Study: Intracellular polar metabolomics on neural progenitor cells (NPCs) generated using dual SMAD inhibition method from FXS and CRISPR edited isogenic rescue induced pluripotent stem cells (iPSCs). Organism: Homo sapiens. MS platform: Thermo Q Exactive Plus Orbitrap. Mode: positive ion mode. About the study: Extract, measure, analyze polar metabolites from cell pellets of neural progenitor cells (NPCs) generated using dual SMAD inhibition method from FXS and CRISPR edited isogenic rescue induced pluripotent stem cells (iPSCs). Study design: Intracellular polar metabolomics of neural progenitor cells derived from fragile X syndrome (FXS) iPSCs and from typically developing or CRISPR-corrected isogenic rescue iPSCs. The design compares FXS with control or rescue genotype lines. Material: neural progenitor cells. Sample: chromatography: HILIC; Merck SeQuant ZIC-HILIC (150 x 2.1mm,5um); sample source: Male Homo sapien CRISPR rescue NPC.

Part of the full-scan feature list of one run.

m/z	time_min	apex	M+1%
302.134	8.61	3.8e5	-
252.107	8.61	3.7e5	-
333.176	8.61	3.6e5	-
187.126	8.61	3.4e5	-
183.080	8.61	2.7e5	-
100.076	8.61	2.3e5	-
352.054	8.61	2.1e5	-
266.123	8.61	2.1e5	-
291.064	8.61	2.1e5	-
391.193	8.61	2.0e5	-
211.056	8.61	1.3e5	-
172.097	8.61	1.2e5	-
249.144	8.61	1.1e5	-
209.149	8.61	1.1e5	-
245.113	8.64	6.7e5	-
226.037	8.64	3.6e5	-
220.081	8.64	2.8e5	-
214.099	8.64	1.4e5	-
131.047	8.66	4.1e5	-
198.052	8.66	2.7e5	-
333.060	8.66	2.5e5	-
204.086	8.66	1.5e5	-
491.156	8.68	4.7e5	-
227.033	8.68	2.6e5	-
158.045	8.68	2.5e5	-
150.077	8.68	2.0e5	-
154.017	8.68	1.3e5	-
179.154	8.71	6.0e5	-
284.032	8.71	5.3e5	-
176.055	8.71	5.2e5	-
130.086	8.73	2.9e5	-
505.083	8.73	2.4e5	-
84.041	8.73	1.7e5	-
251.069	8.75	2.3e5	-
166.026	8.78	4.6e5	-
140.011	8.78	4.5e5	-
159.076	8.78	2.1e5	-
91.055	8.78	1.3e5	-
301.152	8.80	2.9e5	-
71.073	8.80	1.7e5	-
